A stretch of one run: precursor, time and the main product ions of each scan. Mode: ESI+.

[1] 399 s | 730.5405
(686.445, 100),
(687.441, 40),
(685.435, 40),
(688.441, 14),
(509.989, 9),
(166.092, 8),
(675.576, 5),
(509.672, 4),
(689.459, 4),
(537.410, 3)

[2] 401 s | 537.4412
(369.216, 100),
(514.229, 37),
(285.039, 34),
(462.467, 33),
(82.926, 25),
(535.343, 21),
(371.206, 19)

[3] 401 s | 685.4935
(144.080, 100),
(441.223, 78),
(83.095, 75),
(176.107, 69),
(629.007, 69),
(353.661, 67),
(682.439, 67),
(89.065, 59),
(221.139, 59),
(173.083, 57)

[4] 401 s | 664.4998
(495.271, 100),
(551.330, 88),
(439.205, 46),
(496.274, 36),
(552.338, 25),
(607.397, 24),
(383.144, 22),
(327.080, 22),
(440.217, 19),
(608.395, 14)

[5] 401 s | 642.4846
(584.733, 100),
(123.121, 98),
(134.092, 87),
(260.166, 63),
(284.254, 60),
(421.237, 55),
(89.067, 52),
(177.123, 48)

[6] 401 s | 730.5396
(686.441, 100),
(685.434, 41),
(687.439, 29),
(688.446, 9),
(260.186, 4),
(688.275, 4),
(686.961, 4),
(443.274, 3),
(703.454, 3)

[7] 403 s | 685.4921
(653.314, 100),
(397.942, 89),
(496.290, 82),
(89.067, 75),
(117.094, 75),
(587.836, 73),
(251.056, 70),
(343.121, 64),
(421.238, 64),
(199.173, 61)

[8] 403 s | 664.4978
(495.267, 100),
(551.332, 70),
(439.206, 43),
(383.148, 33),
(496.275, 30),
(552.339, 22),
(440.205, 16),
(607.395, 16),
(608.405, 15),
(384.151, 9)

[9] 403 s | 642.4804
(177.115, 100),
(443.315, 72),
(609.294, 70),
(243.111, 68),
(210.115, 62),
(613.329, 60),
(90.062, 58),
(598.393, 58),
(380.227, 56),
(289.155, 52)

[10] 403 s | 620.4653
(409.145, 100),
(411.143, 83),
(240.967, 65),
(577.341, 54),
(578.332, 35),
(537.396, 35),
(579.332, 35),
(580.344, 32),
(144.081, 30),
(166.095, 24)

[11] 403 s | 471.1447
(172.120, 100),
(368.364, 23),
(311.301, 17),
(116.060, 14),
(329.330, 13),
(286.041, 10),
(173.123, 8),
(468.445, 6),
(102.102, 6),
(469.416, 6)

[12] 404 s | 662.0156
(495.269, 100),
(551.337, 61),
(439.205, 46),
(383.146, 44),
(607.394, 30),
(552.332, 28),
(440.213, 26),
(496.273, 24),
(327.077, 18),
(608.391, 11)

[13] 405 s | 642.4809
(89.065, 100),
(177.117, 85),
(456.156, 54),
(166.094, 51),
(180.105, 47),
(505.579, 45),
(144.088, 43),
(221.140, 42),
(283.277, 42),
(210.124, 38)

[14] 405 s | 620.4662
(577.339, 100),
(242.956, 54),
(409.152, 51),
(240.968, 47),
(166.094, 41),
(411.151, 40),
(579.350, 34),
(578.347, 31),
(89.063, 28),
(80.061, 25)

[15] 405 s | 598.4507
(596.300, 100),
(177.113, 38),
(590.141, 23),
(383.790, 23),
(124.085, 20),
(135.120, 19),
(397.382, 18),
(429.361, 18),
(312.319, 17),
(186.091, 16)

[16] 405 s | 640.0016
(598.392, 100),
(471.337, 95),
(133.090, 93),
(579.520, 77),
(166.097, 68),
(457.314, 64),
(637.380, 59),
(246.161, 57),
(293.124, 57),
(262.123, 55)

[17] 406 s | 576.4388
(168.941, 100),
(80.056, 73),
(534.827, 68),
(100.026, 64),
(243.001, 59),
(240.969, 53),
(409.154, 53),
(474.914, 51),
(543.278, 51),
(117.024, 46)

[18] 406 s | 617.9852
(409.151, 100),
(240.963, 90),
(577.344, 89),
(579.341, 83),
(242.954, 81),
(455.339, 43),
(155.110, 42),
(557.032, 41),
(221.143, 36),
(175.093, 31)

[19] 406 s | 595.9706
(518.807, 100),
(536.435, 71),
(377.237, 67),
(507.272, 67),
(146.038, 65),
(440.286, 65),
(418.038, 60),
(540.458, 54),
(333.192, 52),
(391.205, 48)

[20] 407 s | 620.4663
(577.339, 100),
(240.964, 99),
(579.338, 64),
(578.339, 56),
(409.147, 48),
(242.958, 42),
(144.080, 36),
(411.145, 33),
(375.200, 32),
(241.962, 23)

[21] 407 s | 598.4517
(596.292, 100),
(377.224, 51),
(569.306, 39),
(390.474, 32),
(127.128, 31),
(596.598, 31),
(309.161, 30),
(576.010, 30),
(155.189, 29),
(466.271, 29)

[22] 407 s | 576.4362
(166.097, 100),
(520.579, 96),
(445.204, 94),
(377.224, 88),
(114.146, 76),
(543.262, 73),
(574.405, 73),
(240.965, 67),
(488.244, 67),
(435.199, 65)

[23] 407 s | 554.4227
(89.067, 100),
(551.378, 96),
(90.062, 78),
(313.243, 71),
(214.124, 67),
(543.395, 65),
(447.861, 55),
(471.322, 53),
(458.814, 49),
(287.162, 41)

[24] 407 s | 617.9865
(240.965, 100),
(579.333, 96),
(577.331, 57),
(411.152, 51),
(409.151, 47),
(144.080, 37),
(539.998, 30),
(177.115, 28),
(186.956, 26),
(242.977, 24)

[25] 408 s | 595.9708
(144.083, 100),
(502.201, 82),
(89.061, 80),
(351.136, 80),
(133.090, 73),
(363.145, 69),
(283.266, 67),
(567.870, 58),
(538.385, 56),
(199.101, 49)

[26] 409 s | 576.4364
(116.027, 100),
(177.118, 68),
(479.900, 42),
(430.074, 34),
(544.265, 32),
(421.250, 30),
(544.511, 30),
(144.103, 29),
(377.215, 29),
(117.024, 29)

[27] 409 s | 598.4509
(596.294, 100),
(166.086, 18),
(514.128, 18),
(188.113, 17),
(333.196, 14),
(569.390, 13),
(357.110, 12),
(375.179, 12),
(497.286, 11),
(342.247, 11)

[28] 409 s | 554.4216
(166.111, 100),
(177.123, 98),
(525.288, 98),
(117.093, 84),
(551.387, 82),
(155.078, 71),
(221.177, 71),
(111.049, 67),
(83.089, 63),
(211.141, 61)

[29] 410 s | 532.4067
(188.104, 100),
(115.020, 91),
(232.165, 77),
(394.680, 68),
(223.134, 64),
(481.255, 57),
(505.421, 57),
(529.430, 55),
(110.017, 53),
(221.139, 53)

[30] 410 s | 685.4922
(552.318, 100),
(381.308, 76),
(168.014, 73),
(532.868, 73),
(356.123, 68),
(329.236, 60),
(683.446, 60),
(231.146, 54),
(294.052, 54)

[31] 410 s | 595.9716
(144.080, 100),
(537.395, 100),
(493.795, 73),
(311.294, 55),
(260.176, 46),
(391.962, 46),
(299.046, 45),
(439.323, 45),
(377.219, 43),
(427.300, 39)

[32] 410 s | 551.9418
(144.099, 100),
(133.094, 90),
(313.187, 90),
(493.965, 82),
(145.092, 73),
(177.115, 73),
(333.183, 73),
(421.223, 67),
(219.182, 61),
(434.195, 61)

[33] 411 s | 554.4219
(359.306, 100),
(144.081, 96),
(117.093, 91),
(527.453, 80),
(214.115, 76),
(421.242, 71),
(166.094, 67),
(255.173, 67),
(490.388, 67),
(512.424, 64)

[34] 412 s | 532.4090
(143.020, 100),
(89.067, 92),
(475.540, 39),
(83.095, 38),
(133.090, 35),
(177.115, 32),
(478.017, 32),
(157.077, 31),
(469.305, 29),
(529.405, 29)

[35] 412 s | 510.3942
(240.158, 100),
(177.108, 78),
(422.245, 75),
(437.242, 72),
(482.263, 72),
(375.259, 69),
(89.013, 64),
(507.277, 58),
(481.256, 56),
(501.360, 53)

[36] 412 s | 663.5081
(551.335, 100),
(495.268, 98),
(439.210, 95),
(383.145, 69),
(552.331, 60),
(607.393, 53),
(496.271, 41),
(384.144, 38),
(440.214, 36),
(327.080, 21)

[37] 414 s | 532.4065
(166.087, 100),
(105.001, 56),
(329.238, 53),
(306.055, 51),
(530.416, 49),
(229.198, 46),
(143.020, 44),
(175.102, 42),
(372.266, 41),
(347.207, 39)

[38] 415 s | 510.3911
(143.028, 100),
(166.104, 92),
(423.363, 92),
(383.207, 75),
(416.323, 69),
(495.416, 69),
(288.204, 67),
(122.099, 64),
(464.420, 56),
(493.418, 56)

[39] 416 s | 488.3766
(144.074, 100),
(287.187, 55),
(200.103, 43),
(485.226, 42),
(177.117, 36),
(301.258, 35),
(486.378, 34),
(155.072, 31),
(160.113, 31),
(420.247, 31)

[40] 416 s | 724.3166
(683.242, 100),
(685.444, 88),
(685.239, 51),
(686.449, 30),
(684.240, 29),
(667.212, 12),
(669.202, 11),
(686.235, 10),
(415.117, 9),
(668.210, 9)

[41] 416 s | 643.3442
(488.340, 100),
(488.849, 59),
(132.107, 53),
(243.073, 52),
(345.169, 38),
(368.318, 36),
(232.138, 34),
(283.258, 34),
(537.385, 34),
(311.302, 33)

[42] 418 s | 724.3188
(683.237, 100),
(685.443, 70),
(685.236, 36),
(684.246, 28),
(686.441, 27),
(667.211, 16),
(686.240, 14),
(415.106, 10),
(359.058, 9),
(669.207, 9)

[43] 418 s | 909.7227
(537.399, 100),
(286.186, 40),
(288.203, 38),
(538.408, 23),
(539.405, 8),
(393.307, 8),
(287.188, 7),
(283.182, 6),
(244.164, 5),
(289.208, 5)

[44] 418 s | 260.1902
(175.068, 100),
(172.079, 29),
(147.071, 19),
(186.058, 18),
(258.173, 18),
(174.058, 15),
(158.062, 13),
(188.071, 12),
(244.117, 10)

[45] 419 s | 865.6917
(643.310, 100),
(244.173, 81),
(495.301, 66),
(465.229, 59),
(554.361, 53),
(89.061, 51),
(113.135, 46),
(532.372, 41),
(537.406, 41),
(622.331, 41)

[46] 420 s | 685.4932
(643.295, 100),
(644.295, 33),
(346.150, 16),
(645.330, 16),
(683.535, 11),
(333.111, 10),
(683.243, 10),
(260.166, 9),
(342.059, 9),
(320.129, 8)

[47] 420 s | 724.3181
(683.239, 100),
(684.234, 51),
(685.440, 48),
(685.232, 46),
(686.230, 25),
(359.048, 13),
(667.210, 12),
(669.201, 11),
(686.427, 10),
(549.222, 9)

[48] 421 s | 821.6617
(488.340, 100),
(481.312, 50),
(636.061, 39),
(512.367, 37),
(339.176, 36),
(288.201, 34),
(289.197, 33),
(485.432, 33),
(686.839, 33),
(447.390, 31)

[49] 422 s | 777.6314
(260.165, 100),
(749.582, 98),
(538.399, 81),
(177.114, 79),
(774.585, 76),
(353.145, 71),
(334.169, 67),
(444.293, 67),
(264.128, 60),
(444.804, 57)

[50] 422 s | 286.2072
(175.070, 100),
(186.058, 94),
(146.061, 34),
(201.081, 33),
(202.093, 29),
(187.064, 28),
(159.072, 26),
(174.065, 22),
(147.069, 21),
(176.072, 20)

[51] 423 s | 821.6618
(89.060, 100),
(481.282, 78),
(400.028, 65),
(685.434, 65),
(615.411, 59),
(360.314, 38)

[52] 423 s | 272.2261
(159.070, 100),
(172.084, 35),
(270.193, 30),
(184.080, 21),
(185.077, 19),
(160.072, 15),
(201.111, 12),
(186.085, 10),
(158.069, 9),
(168.079, 9)

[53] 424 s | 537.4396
(172.120, 100),
(471.108, 68),
(258.164, 66),
(260.093, 66),
(223.124, 58),
(197.073, 53),
(217.194, 48),
(369.109, 47),
(473.101, 44),
(116.061, 40)

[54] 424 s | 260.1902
(175.069, 100),
(186.056, 28),
(258.158, 27),
(146.061, 19),
(159.064, 14),
(188.075, 13),
(173.083, 13),
(187.091, 13),
(200.109, 13),
(147.072, 12)

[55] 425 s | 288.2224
(175.070, 100),
(286.188, 85),
(186.061, 74),
(188.077, 61),
(202.089, 29),
(172.078, 26),
(159.072, 24),
(176.070, 21),
(162.060, 19),
(147.079, 19)

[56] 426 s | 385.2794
(273.126, 100),
(160.999, 70),
(102.016, 22),
(274.128, 16),
(118.977, 15),
(275.126, 7),
(162.988, 6),
(103.018, 5)

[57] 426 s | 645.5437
(642.926, 100),
(216.922, 79),
(475.205, 79),
(604.455, 76),
(150.939, 74),
(284.952, 67),
(196.072, 62),
(639.617, 62),
(181.227, 50),
(365.237, 48)

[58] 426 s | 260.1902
(175.066, 100),
(147.070, 43),
(176.067, 29),
(188.075, 28),
(146.061, 27),
(158.061, 19),
(258.190, 18),
(160.095, 13),
(186.059, 13),
(200.073, 12)

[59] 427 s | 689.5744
(686.434, 100),
(268.842, 55),
(239.249, 42),
(90.977, 31),
(240.978, 31),
(272.207, 30),
(510.333, 30),
(557.196, 30),
(552.490, 27),
(197.127, 26)

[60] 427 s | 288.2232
(286.182, 100),
(186.060, 50),
(175.064, 39),
(188.076, 29),
(187.063, 20),
(146.068, 15),
(159.072, 13),
(204.124, 8),
(176.072, 7),
(183.076, 7)

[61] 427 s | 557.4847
(554.356, 100),
(385.245, 57),
(555.383, 57),
(538.524, 49),
(554.884, 47),
(171.143, 43),
(499.319, 43),
(520.564, 43),
(302.173, 40)

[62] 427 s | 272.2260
(270.189, 100),
(184.079, 87),
(159.072, 81),
(172.077, 30),
(173.085, 18),
(186.090, 12),
(185.089, 12),
(92.063, 12),
(116.976, 11),
(187.091, 11)

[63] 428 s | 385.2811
(273.125, 100),
(161.000, 61),
(102.015, 23),
(274.130, 10),
(118.978, 8),
(275.122, 7),
(162.996, 5),
(231.103, 4),
(162.001, 4)

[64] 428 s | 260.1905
(175.067, 100),
(176.072, 18),
(188.076, 18),
(186.058, 16),
(172.078, 12),
(147.071, 11),
(189.081, 8),
(146.068, 7),
(130.070, 6),
(203.096, 5)

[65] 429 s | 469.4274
(172.120, 100),
(173.122, 27),
(466.463, 19),
(326.246, 18),
(286.032, 15),
(301.210, 14),
(427.323, 13),
(278.118, 12),
(467.363, 12),
(466.656, 10)

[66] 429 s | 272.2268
(270.189, 100),
(184.078, 71),
(159.074, 59),
(186.086, 33),
(185.085, 26),
(175.067, 24),
(172.079, 21),
(188.075, 18),
(198.094, 16),
(228.160, 16)

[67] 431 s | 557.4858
(554.374, 100),
(555.887, 74),
(555.394, 57),
(515.399, 51),
(555.556, 45),
(221.167, 40),
(513.476, 40),
(311.316, 36)

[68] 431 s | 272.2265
(184.079, 100),
(270.190, 63),
(159.072, 33),
(172.078, 33),
(185.084, 27),
(186.098, 19),
(173.102, 11),
(160.054, 9),
(161.088, 9),
(146.061, 8)

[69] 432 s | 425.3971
(423.327, 100),
(407.283, 16),
(243.149, 15),
(263.207, 13),
(253.099, 11),
(375.257, 10),
(233.234, 9),
(423.187, 9),
(393.287, 9),
(314.224, 8)

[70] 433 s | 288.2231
(286.185, 100),
(186.059, 65),
(175.067, 63),
(146.061, 40),
(188.075, 39),
(198.096, 29),
(187.060, 19),
(147.064, 17),
(172.078, 16),
(176.064, 14)

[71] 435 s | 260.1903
(175.066, 100),
(189.083, 39),
(159.071, 38),
(188.076, 36),
(176.068, 34),
(174.057, 28),
(147.069, 16),
(186.085, 16),
(146.061, 16),
(202.089, 13)

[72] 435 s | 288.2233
(286.190, 100),
(186.061, 72),
(175.069, 50),
(146.062, 25),
(188.073, 24),
(159.067, 18),
(172.084, 14),
(148.071, 13),
(105.034, 12),
(177.081, 12)

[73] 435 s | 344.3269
(328.272, 100),
(329.273, 95),
(244.185, 34),
(230.163, 23),
(207.177, 20),
(331.263, 19),
(259.196, 17),
(289.237, 17),
(314.247, 17),
(342.252, 15)

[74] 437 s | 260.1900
(175.069, 100),
(147.072, 47),
(186.058, 37),
(189.077, 30),
(146.067, 27),
(188.076, 20),
(159.073, 12),
(144.081, 11),
(258.155, 11),
(172.087, 9)

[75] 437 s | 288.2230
(286.185, 100),
(186.059, 76),
(146.072, 23),
(159.073, 23),
(188.076, 20),
(175.070, 14),
(258.032, 13),
(158.068, 11),
(187.072, 10),
(172.079, 9)

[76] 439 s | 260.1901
(175.068, 100),
(172.075, 18),
(146.066, 16),
(258.130, 12),
(147.070, 11),
(89.043, 11),
(198.104, 9),
(173.058, 8),
(93.056, 8),
(162.053, 7)

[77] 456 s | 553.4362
(313.185, 100),
(314.192, 32),
(263.201, 10),
(550.631, 9),
(173.141, 8),
(551.340, 7),
(286.190, 6),
(551.634, 5),
(211.140, 5),
(469.316, 5)

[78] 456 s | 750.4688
(709.381, 100),
(711.373, 51),
(710.387, 32),
(697.450, 18),
(655.332, 16),
(667.236, 15),
(712.388, 10),
(217.113, 10),
(695.343, 10),
(386.214, 9)

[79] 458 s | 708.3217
(667.234, 100),
(669.240, 39),
(668.242, 29),
(433.131, 15),
(383.089, 15),
(670.236, 13),
(651.203, 11),
(299.025, 9),
(279.120, 8),
(315.066, 7)

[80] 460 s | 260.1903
(175.063, 100),
(188.074, 40),
(176.061, 28),
(176.131, 28),
(159.072, 27),
(146.052, 26),
(105.059, 22),
(133.059, 22),
(134.068, 21),
(186.063, 21)

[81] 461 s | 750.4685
(709.379, 100),
(711.378, 44),
(710.381, 28),
(693.348, 12),
(712.373, 8),
(230.941, 6),
(471.167, 6),
(448.141, 5),
(504.171, 5),
(490.200, 5)

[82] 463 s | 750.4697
(709.384, 100),
(710.382, 42),
(711.382, 41),
(695.349, 14),
(712.403, 10),
(694.368, 9),
(693.344, 9),
(388.211, 7),
(387.207, 7),
(316.053, 6)

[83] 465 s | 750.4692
(709.390, 100),
(710.383, 42),
(711.385, 32),
(712.386, 13),
(617.520, 6),
(383.179, 6),
(441.305, 6),
(180.174, 5),
(523.218, 5),
(333.066, 5)

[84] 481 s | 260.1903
(175.072, 100),
(147.075, 95),
(186.094, 67),
(176.070, 64),
(146.069, 48),
(188.080, 40),
(258.182, 38)

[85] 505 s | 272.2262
(270.187, 100),
(159.069, 99),
(184.082, 64),
(173.092, 47),
(186.098, 36),
(185.083, 32),
(198.116, 30),
(169.081, 29),
(145.054, 24),
(168.092, 23)

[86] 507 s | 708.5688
(495.268, 100),
(607.387, 88),
(551.333, 57),
(496.267, 43),
(663.450, 32),
(439.196, 25),
(608.391, 24),
(383.134, 20),
(552.336, 17),
(226.952, 16)

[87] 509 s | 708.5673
(551.330, 100),
(495.269, 97),
(607.394, 81),
(439.203, 42),
(552.332, 35),
(608.392, 27),
(663.458, 27),
(440.208, 26),
(496.274, 17),
(664.464, 16)

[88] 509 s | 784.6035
(122.102, 100),
(123.100, 15),
(124.090, 10),
(125.110, 8),
(221.130, 5),
(311.946, 5),
(146.984, 5),
(685.455, 4),
(448.806, 4),
(226.950, 4)

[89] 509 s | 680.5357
(495.269, 100),
(551.330, 81),
(439.205, 70),
(607.391, 49),
(496.271, 22),
(383.146, 19),
(608.396, 15),
(552.342, 11),
(158.968, 9),
(501.659, 9)

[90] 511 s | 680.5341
(495.265, 100),
(551.332, 78),
(439.208, 63),
(607.396, 59),
(496.273, 35),
(663.454, 20),
(383.146, 19),
(608.395, 19),
(552.336, 17),
(440.207, 13)

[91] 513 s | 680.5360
(495.268, 100),
(551.328, 97),
(607.397, 71),
(439.206, 58),
(496.268, 55),
(383.139, 41),
(552.337, 36),
(608.397, 36),
(440.210, 24),
(663.458, 16)

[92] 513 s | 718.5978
(577.517, 100),
(578.528, 43),
(339.293, 16),
(265.255, 15),
(308.299, 13),
(282.287, 12),
(313.273, 10),
(95.090, 9),
(239.240, 9),
(98.072, 9)

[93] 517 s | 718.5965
(577.523, 100),
(239.240, 30),
(578.523, 22),
(265.259, 16),
(313.277, 13),
(321.281, 9),
(551.314, 8),
(97.108, 8),
(135.119, 7),
(339.297, 6)

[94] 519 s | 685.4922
(554.371, 100),
(637.474, 76),
(608.395, 72)

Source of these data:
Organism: Pseudomonas aeruginosa
MS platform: microTOF LC
Preparation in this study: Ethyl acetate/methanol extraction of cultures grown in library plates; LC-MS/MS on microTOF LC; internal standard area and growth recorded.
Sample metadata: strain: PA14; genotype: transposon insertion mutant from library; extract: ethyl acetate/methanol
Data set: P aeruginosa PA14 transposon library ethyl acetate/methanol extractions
